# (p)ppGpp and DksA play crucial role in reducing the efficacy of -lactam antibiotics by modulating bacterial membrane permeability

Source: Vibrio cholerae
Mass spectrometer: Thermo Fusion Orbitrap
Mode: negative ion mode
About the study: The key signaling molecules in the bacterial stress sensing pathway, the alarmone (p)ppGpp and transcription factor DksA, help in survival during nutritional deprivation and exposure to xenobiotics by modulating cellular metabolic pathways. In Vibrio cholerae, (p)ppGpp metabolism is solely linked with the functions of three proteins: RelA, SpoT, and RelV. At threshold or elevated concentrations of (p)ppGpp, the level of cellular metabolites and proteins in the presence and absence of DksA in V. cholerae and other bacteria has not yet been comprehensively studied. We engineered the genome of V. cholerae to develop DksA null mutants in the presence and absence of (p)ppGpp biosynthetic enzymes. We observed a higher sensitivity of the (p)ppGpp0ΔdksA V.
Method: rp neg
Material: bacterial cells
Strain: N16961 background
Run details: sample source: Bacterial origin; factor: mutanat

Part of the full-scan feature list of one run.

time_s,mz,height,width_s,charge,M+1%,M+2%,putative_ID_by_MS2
244,205.8397,4.0e4,19,-,-,-,
246,219.8454,5.4e4,28,-,-,-,
246,115.9205,4.3e4,51,-,-,-,
246,221.8425,3.7e4,30,-,-,-,
247,251.0787,2.4e5,5,-,-,-,Deoxyinosine; C10H12N4O4 [M-H]-
247,255.8222,9.0e4,25,-,-,-,
247,265.8511,4.3e4,27,-,-,-,
249,160.8419,6.4e4,28,-,-,-,
253,127.0399,9.5e4,7,-,-,-,
253,102.9566,5.6e4,27,-,-,-,
254,588.6560,2.8e5,7,2,49,-,
254,162.8390,5.9e4,28,-,-,-,
254,442.0526,4.0e4,9,-,-,-,
256,244.0828,6.5e4,7,-,-,-,C10H14NO6-
260,595.6640,5.6e6,7,2,49,-,
260,606.6547,4.8e5,9,2,52,-,
260,283.0686,4.6e5,5,-,-,-,
260,622.1195,4.1e5,9,2,57,-,
260,617.6458,1.1e5,7,2,53,-,
260,261.0552,8.2e4,7,-,-,-,
260,614.6377,4.0e4,9,-,-,-,
262,96.9599,4.4e4,19,-,-,-,
263,274.0934,1.9e6,7,1,12,-,C11H16NO7-
263,342.0808,1.4e5,5,-,-,-,C12H17NNaO9-
265,337.0891,2.3e5,7,-,-,-,
267,584.1741,3.8e4,16,2,41,-,
270,382.5506,3.4e5,11,2,24,-,
270,409.0063,9.5e4,19,-,-,-,
270,119.9468,6.0e4,69,-,-,-,
272,477.1728,2.7e5,7,-,-,-,
274,304.0788,5.6e4,7,-,-,-,
276,806.3431,5.3e4,7,-,-,-,
279,217.1194,4.0e4,7,-,-,-,
281,523.1684,8.8e4,7,1,38,8,
281,602.6717,4.4e4,7,2,69,-,
281,96.9599,4.0e4,21,-,-,-,
283,646.2581,6.6e5,7,1,27,-,
285,535.0847,2.6e5,9,2,38,-,
285,561.5404,9.8e4,11,1,12,-,
286,259.1301,9.6e4,12,1,11,-,
286,258.1461,5.1e4,9,-,-,-,
290,686.1419,5.0e5,7,-,-,-,C21H34N7O13P2S-
290,352.0645,7.3e4,5,-,-,-,
290,102.9566,6.0e4,50,-,-,-,
293,357.0893,1.8e5,5,1,10,-,
295,218.1034,5.3e5,5,1,9,-,pantothenic acid; C9H17NO5 [M-H]-
297,495.1016,1.2e5,5,2,33,-,
297,231.1351,6.6e4,7,-,-,-,C10H19N2O4-
300,259.1301,4.7e4,7,-,-,-,
304,111.0198,3.9e4,174,-,-,-,
308,392.0826,1.3e5,7,-,-,-,C13H15N5NaO8-
309,324.0952,1.1e6,7,1,14,-,C12H14N5O6-
309,387.0908,9.1e4,7,-,-,-,
309,360.0719,5.2e4,7,-,-,-,C12H15ClN5O6-
311,717.2952,8.2e5,7,1,33,-,C29H45N6O15-
311,149.0276,2.4e5,7,-,-,-,
311,87.0086,7.4e4,19,1,4,-,
311,372.0799,6.1e4,7,-,-,-,
311,229.1558,4.2e4,7,-,-,-,
313,309.0843,9.4e5,7,1,12,-,C12H13N4O6-
313,377.0717,8.2e4,7,-,-,-,C13H14N4NaO8-
313,227.1402,3.9e4,9,-,-,-,
315,403.5558,1.3e5,19,2,27,-,
315,430.0116,3.8e4,21,2,33,-,
316,728.2286,6.6e5,7,1,33,8,C30H34N9O13-
316,750.2108,1.1e5,7,1,33,-,C30H33N9NaO13-
316,117.0555,6.6e4,9,-,-,-,
316,772.1930,4.6e4,7,1,26,-,
318,920.3750,1.3e5,7,-,-,-,
320,145.0505,5.7e4,12,-,-,-,
325,115.9205,6.1e4,98,-,-,-,
325,271.0702,4.8e4,7,-,-,-,
331,93.0077,5.1e4,76,-,-,-,
332,726.2129,2.1e5,9,1,31,-,
332,728.1527,8.2e4,7,1,21,-,
332,748.1950,3.8e4,7,1,34,-,
334,547.0638,5.5e5,9,2,37,-,
334,558.0547,7.1e4,9,2,49,-,
334,474.1731,4.1e4,5,-,-,-,
334,189.8580,4.0e4,50,-,-,-,
338,128.0174,3.7e4,13,-,-,-,
339,342.0880,9.4e4,7,-,-,-,
347,87.0086,7.0e4,216,-,-,-,
348,129.0556,4.8e5,7,1,7,-,
348,790.0664,1.4e5,9,1,24,-,
348,394.5296,1.2e5,9,-,-,-,
348,808.0772,8.1e4,9,1,32,-,
350,229.1558,1.2e5,5,-,-,-,C11H21N2O3-
359,399.0998,5.6e4,5,-,-,-,
361,93.0077,5.1e4,28,-,-,-,
363,183.0662,8.1e4,16,1,11,-,C9H11O4-
364,784.1504,2.9e5,5,1,31,7,
366,115.9205,6.6e4,25,-,-,-,
368,344.1829,3.7e5,7,1,14,-,C15H26N3O6-
368,100.9334,3.8e4,121,-,-,-,
370,129.0556,7.4e5,7,-,-,-,
370,197.0431,4.4e4,7,-,-,-,
375,598.1611,5.4e4,9,2,57,-,
375,165.0192,4.6e4,9,-,-,-,
377,221.9469,7.5e4,275,1,6,-,
379,119.9468,7.6e4,80,-,-,-,
380,191.9462,5.2e4,161,-,-,-,
380,130.9440,4.0e4,7,-,-,-,
386,122.0246,6.6e4,19,-,-,-,
389,92.0068,1.3e5,585,-,-,-,
389,832.0773,7.6e4,9,1,30,-,
389,415.5350,5.2e4,9,-,-,-,
389,93.0077,4.8e4,256,-,-,-,
389,850.0877,4.5e4,9,1,26,-,
396,455.0976,5.1e5,7,1,17,-,
396,130.9440,3.9e4,21,-,-,-,
398,163.0400,6.0e4,14,1,10,-,C9H7O3-
400,115.9205,6.6e4,30,-,-,-,
402,737.0965,6.1e4,7,2,65,-,
402,111.0198,3.9e4,28,-,-,-,
405,243.1715,1.2e5,7,-,-,-,
407,115.9205,6.4e4,12,-,-,-,
409,390.2037,5.6e4,7,-,-,-,
418,357.2146,4.3e4,7,-,-,-,
419,122.0246,5.4e4,7,-,-,-,
421,111.0198,3.9e4,206,-,-,-,
425,130.9440,4.1e4,23,-,-,-,
426,115.9205,7.4e4,18,-,-,-,
428,421.1367,8.6e4,5,-,-,-,C18H21N4O8-
428,191.9462,5.3e4,37,-,-,-,
428,375.1312,4.6e4,5,-,-,-,
428,330.2037,4.2e4,7,-,-,-,C15H28N3O5-
430,401.2408,6.9e4,7,-,-,-,
433,358.1986,4.2e5,9,1,17,-,C16H28N3O6-
433,122.0246,5.9e4,35,-,-,-,
433,380.1805,4.8e4,9,-,-,-,
433,130.9440,4.4e4,9,-,-,-,
435,172.0978,5.5e4,7,-,-,-,C8H14NO3-
437,131.0712,4.9e4,11,-,-,-,
453,146.9658,1.6e6,316,1,0,-,
453,165.0556,1.1e5,7,-,-,-,
453,115.9205,8.4e4,25,-,-,-,
456,400.1744,4.6e4,7,-,-,-,
462,122.0246,5.4e4,124,-,-,-,
467,173.0819,1.5e5,7,-,-,-,Suberic acid; C8H14O4 [M-H]-
467,100.9334,5.4e4,81,-,-,-,
469,514.3248,7.1e4,5,-,-,-,
472,244.9855,9.9e4,35,-,-,-,
474,180.9893,6.3e4,34,-,-,-,
476,171.0662,6.7e4,9,-,-,-,
487,276.9918,1.7e5,48,-,-,-,C6H4F6NaO4-
487,485.2044,1.2e5,9,1,23,-,C24H29N4O7-
487,291.0075,1.1e5,59,1,8,-,
488,343.1400,1.2e6,7,1,17,-,C16H23O8-
488,297.1345,1.8e5,7,-,-,-,
488,333.1112,1.3e5,7,-,-,-,
488,192.9894,5.0e4,50,-,-,-,
488,261.1345,5.0e4,7,-,-,-,C12H21O6-
490,174.9560,3.1e5,341,1,4,-,
490,137.0243,7.7e4,7,-,-,-,
492,212.9956,5.3e4,28,-,-,-,
494,191.9462,6.2e4,126,-,-,-,
494,231.0062,5.1e4,21,-,-,-,
494,218.9862,4.8e4,18,-,-,-,
501,262.9762,5.8e4,11,-,-,-,
503,187.0975,6.0e5,7,1,10,-,C9H15O4-
503,247.0012,1.3e5,23,1,5,-,
503,228.9906,1.0e5,18,-,-,-,
503,209.0795,7.5e4,7,-,-,-,C9H14NaO4-
503,241.0106,6.4e4,32,-,-,-,
503,209.0043,4.3e4,28,-,-,-,
504,245.0018,7.5e4,25,-,-,-,
504,206.9887,4.0e4,16,-,-,-,
504,145.0869,3.8e4,7,-,-,-,
506,171.1026,3.8e4,11,-,-,-,
508,337.0293,4.1e4,60,-,-,-,
511,323.0137,8.5e4,68,1,10,-,
515,308.9980,2.1e5,34,1,8,-,C7H5F7NaO4-
515,119.9468,1.1e5,181,-,-,-,
515,378.9186,5.7e4,139,-,-,-,
515,351.0088,4.1e4,52,-,-,-,
515,306.9823,3.8e4,28,-,-,-,
515,336.9932,3.8e4,60,-,-,-,
517,279.0074,6.7e4,21,-,-,-,
520,294.9823,2.1e5,11,-,-,-,
520,355.0199,9.0e4,57,-,-,-,
520,230.9862,8.2e4,14,-,-,-,
520,232.9855,4.2e4,12,-,-,-,
520,121.9439,4.0e4,149,-,-,-,
522,262.9923,9.5e4,11,-,-,-,
524,264.9918,4.5e5,11,1,5,3,
526,296.9979,1.7e5,9,-,-,-,
526,201.1132,1.6e5,5,-,-,-,
526,341.0042,1.5e5,46,1,9,-,
526,368.9993,5.4e4,48,-,-,-,
526,238.9950,5.1e4,21,-,-,-,
527,373.0105,1.5e5,48,-,-,-,
527,242.9437,9.9e4,245,-,-,-,
527,310.9975,7.1e4,14,-,-,-,
529,248.9967,5.7e4,16,-,-,-,
531,129.9756,2.7e5,268,-,-,-,
531,358.9949,1.6e5,36,1,7,-,
531,246.9812,1.3e5,14,-,-,-,
531,387.0262,6.0e4,48,-,-,-,
531,310.9312,6.0e4,167,-,-,-,
531,265.9508,5.4e4,172,-,-,-,
531,273.0169,4.3e4,91,-,-,-,
531,401.9257,4.3e4,139,-,-,-,
531,312.9730,3.8e4,9,-,-,-,
533,384.9355,7.3e4,123,-,-,-,
535,326.9886,1.6e5,39,1,7,-,
535,401.0056,4.4e4,43,-,-,-,
535,268.9858,4.3e4,25,-,-,-,
535,329.0038,3.9e4,37,-,-,-,
536,748.1741,2.3e5,7,1,49,-,
536,405.0167,1.1e5,45,-,-,-,
536,418.9962,4.2e4,46,-,-,-,
538,281.0028,4.4e4,20,-,-,-,
538,385.0104,4.2e4,55,-,-,-,
538,166.0509,4.0e4,7,-,-,-,
540,391.0011,1.5e5,45,1,11,-,
540,316.9480,1.3e5,139,-,-,-,
540,253.1083,7.2e4,7,-,-,-,
540,306.9985,5.9e4,36,-,-,-,
540,356.9993,4.5e4,34,-,-,-,
540,386.9900,4.3e4,48,-,-,-,
540,283.0014,3.8e4,48,-,-,-,
540,419.0325,3.7e4,52,-,-,-,
542,408.9917,9.9e4,39,1,12,-,
542,344.9792,8.1e4,14,-,-,-,
542,333.9383,6.4e4,151,-,-,-,
542,245.0018,5.5e4,12,-,-,-,
542,306.9193,5.5e4,112,-,-,-,
542,361.0102,5.2e4,32,-,-,-,
542,197.9632,4.0e4,225,-,-,-,
542,284.9968,3.9e4,46,-,-,-,
543,251.0926,1.9e5,7,-,-,-,C13H15O5-
543,256.9856,1.6e5,9,-,-,-,
543,423.0074,1.2e5,41,-,-,-,
543,259.0012,1.0e5,11,-,-,-,
543,280.9827,6.2e4,11,-,-,-,
543,320.9980,5.6e4,53,-,-,-,
543,226.9661,5.2e4,188,-,-,-,
543,451.0023,4.6e4,57,-,-,-,
543,343.0036,4.1e4,11,-,-,-,
545,251.0960,5.6e4,5,-,-,-,
545,353.0042,5.0e4,64,-,-,-,
545,278.9873,4.8e4,21,-,-,-,
545,452.9230,4.8e4,114,-,-,-,
545,300.9920,4.2e4,46,-,-,-,
547,376.9855,1.0e5,28,-,-,-,
547,437.0230,6.7e4,46,-,-,-,
547,238.9318,6.0e4,130,-,-,-,
547,465.0179,3.7e4,53,-,-,-,
549,282.9823,1.4e5,11,-,-,-,
549,102.9566,1.1e5,277,-,-,-,
549,455.0136,8.7e4,45,-,-,-,
549,328.9881,6.8e4,7,-,-,-,
551,346.9945,4.7e4,25,-,-,-,
551,483.0085,4.4e4,61,-,-,-,
551,294.9823,4.0e4,11,-,-,-,
552,314.9886,2.3e5,9,-,-,-,
552,248.9606,2.0e5,153,1,5,-,
552,360.9946,5.4e4,9,-,-,-,
552,332.9980,3.8e4,66,-,-,-,
554,193.0870,7.0e5,7,-,-,-,C11H13O3-
554,274.9762,1.2e5,9,-,-,-,
554,440.9979,1.0e5,39,1,10,-,
554,469.0292,6.1e4,43,-,-,-,
554,426.9823,3.8e4,45,-,-,-,
556,253.1447,4.7e5,5,-,-,-,C14H21O4-
556,251.0926,2.3e5,7,-,-,-,
556,207.1027,2.2e5,7,-,-,-,
556,318.9824,4.4e4,32,-,-,-,
556,298.9933,4.4e4,14,-,-,-,
556,240.9906,4.3e4,45,-,-,-,
558,305.0030,6.9e4,36,-,-,-,
558,338.9885,5.9e4,37,-,-,-,
558,370.9948,5.6e4,59,-,-,-,
558,374.9898,4.6e4,34,-,-,-,
558,403.0011,4.5e4,61,-,-,-,
560,379.0007,5.9e4,36,-,-,-,
560,324.9890,5.3e4,30,-,-,-,
560,417.0168,4.1e4,50,-,-,-,
560,302.9873,3.8e4,53,-,-,-,
561,505.0105,1.1e5,39,1,14,-,
561,473.0041,9.2e4,46,-,-,-,
561,487.0198,8.7e4,46,-,-,-,
561,322.9936,8.4e4,39,-,-,-,
561,537.0167,6.9e4,41,-,-,-,
561,519.0260,6.7e4,39,-,-,-,
561,342.9996,6.0e4,29,-,-,-,
561,458.9886,5.9e4,37,-,-,-,
561,435.0074,5.2e4,48,-,-,-,
561,394.9761,4.9e4,12,-,-,-,
561,325.0091,4.7e4,30,-,-,-,
561,337.0092,4.5e4,36,-,-,-,
561,500.9991,4.5e4,55,-,-,-,
561,501.0355,4.4e4,48,-,-,-,
561,350.9886,4.2e4,62,-,-,-,
561,334.9935,4.2e4,52,-,-,-,
561,375.0060,4.2e4,32,-,-,-,
561,451.0386,4.0e4,48,-,-,-,
561,468.9928,3.8e4,52,-,-,-,
561,382.9948,3.8e4,57,-,-,-,
563,354.9998,7.7e4,34,-,-,-,
563,523.0011,7.6e4,46,-,-,-,
563,490.9949,7.2e4,45,-,-,-,
563,467.0135,4.6e4,52,-,-,-,
563,415.0011,4.1e4,50,-,-,-,
563,388.9856,4.0e4,52,-,-,-,
565,396.9912,5.0e4,29,-,-,-,
567,420.2506,7.1e6,7,1,24,-,C22H34N3O5-
567,374.2450,1.2e6,5,-,-,-,
567,410.2219,4.5e5,5,-,-,-,
570,480.3097,7.8e4,20,-,-,-,
570,555.0073,7.4e4,43,-,-,-,
570,452.9980,4.8e4,45,-,-,-,
570,551.0323,4.7e4,46,-,-,-,
572,293.1760,1.9e6,7,1,18,-,
572,361.1634,2.1e5,5,-,-,-,
572,309.1708,1.2e5,5,-,-,-,
572,470.9887,3.7e4,45,-,-,-,
574,569.0229,5.6e4,46,-,-,-,
574,485.0042,4.8e4,54,-,-,-,
574,392.9968,4.7e4,27,-,-,-,
574,502.9950,4.1e4,46,-,-,-,
574,419.0122,4.0e4,32,-,-,-,
574,432.9917,3.9e4,52,-,-,-,
576,447.1345,4.9e5,5,-,-,-,
576,180.9731,1.4e5,286,-,-,-,
576,372.9905,7.5e4,27,-,-,-,
576,360.9904,6.2e4,18,-,-,-,
576,517.0104,3.9e4,50,-,-,-,
577,340.9842,6.5e4,36,-,-,-,
577,190.9284,5.9e4,215,-,-,-,
577,437.0030,4.2e4,30,-,-,-,
577,356.9793,4.0e4,41,-,-,-,
579,285.1263,1.7e5,5,-,-,-,
579,572.9980,5.7e4,37,-,-,-,
581,323.2593,6.9e4,11,-,-,-,
581,587.0136,6.9e4,39,-,-,-,
581,619.0198,6.7e4,37,-,-,-,
581,601.0294,5.7e4,43,-,-,-,
581,633.0356,4.5e4,34,-,-,-,
581,583.0387,4.3e4,43,-,-,-,
581,581.0230,4.1e4,45,-,-,-,
581,597.0178,3.8e4,45,-,-,-,
581,549.0168,3.8e4,45,-,-,-,
583,194.0822,1.2e6,5,-,-,-,C10H12NO3-
583,567.0073,5.1e4,37,-,-,-,
583,651.0263,4.8e4,36,-,-,-,
583,540.9919,4.5e4,45,-,-,-,
584,291.1604,2.0e5,5,-,-,-,C17H23O4-
584,637.0105,6.8e4,30,-,-,-,
584,599.0136,4.3e4,39,-,-,-,
584,454.9937,3.8e4,34,-,-,-,
584,701.0231,3.8e4,34,-,-,-,
586,622.9949,4.0e4,34,-,-,-,
586,390.9811,4.0e4,25,-,-,-,
588,669.0169,4.7e4,36,-,-,-,
588,655.0013,4.1e4,39,-,-,-,
588,683.0325,4.0e4,32,-,-,-,
590,605.0044,5.5e4,36,-,-,-,
590,584.9980,3.8e4,39,-,-,-,
595,422.3278,7.6e5,7,1,26,-,
595,266.1036,2.5e5,5,-,-,-,
599,215.1653,2.1e5,5,-,-,-,C12H23O3-
602,233.1548,4.5e5,7,-,-,-,
604,295.1375,6.8e4,16,-,-,-,
608,283.1375,1.4e5,9,1,16,-,C15H23O3S-
608,313.2386,1.1e5,9,-,-,-,
608,293.1795,8.0e4,9,-,-,-,
608,850.4832,7.0e4,32,1,48,15,
608,483.2730,4.2e4,52,-,-,-,
609,782.4957,2.6e5,37,1,46,10,
611,714.5083,3.1e6,41,1,44,8,
611,241.1810,1.2e5,7,-,-,-,
611,645.4506,6.0e4,55,1,39,-,PA 32:1; C35H67O8P [M-H]-
611,466.2578,5.9e4,7,-,-,-,
613,788.4782,3.9e4,60,-,-,-,
618,265.1481,1.9e7,9,1,13,5,C12H26O4S [M-H]-
618,333.1354,3.1e5,9,1,15,4,
618,350.1256,7.7e4,9,-,-,-,
618,401.1228,4.8e4,9,-,-,-,
618,415.3180,4.0e4,7,-,-,-,
622,299.2592,4.0e4,9,-,-,-,
624,250.1450,2.1e5,7,-,-,-,
624,309.1532,1.6e5,19,1,19,-,
625,297.1532,1.3e7,11,1,17,5,C16H25O3S-
625,365.1405,2.9e5,11,1,17,4,C17H26NaO5S-
625,433.1279,4.4e4,11,1,22,-,
627,276.1607,3.7e5,5,-,-,-,
629,243.1967,1.3e5,5,-,-,-,
631,481.2573,1.3e5,25,1,25,-,LPG 16:1; C22H43O9P [M-H]-
631,424.2472,9.7e4,7,1,23,-,
631,678.4720,4.0e4,14,1,36,-,
632,693.4714,1.1e6,42,1,39,9,
632,717.4714,6.6e5,53,1,42,-,PG 32:2; C38H71O10P [M-H]-
632,450.2628,4.8e5,7,1,23,-,LPE 16:1; C21H42NO7P [M-H]-
632,473.2827,1.5e5,12,1,29,5,
632,787.4748,9.1e4,64,-,-,-,
632,297.2436,8.8e4,7,-,-,-,
632,773.5342,4.9e4,48,-,-,-,
632,511.3043,4.2e4,12,1,33,-,
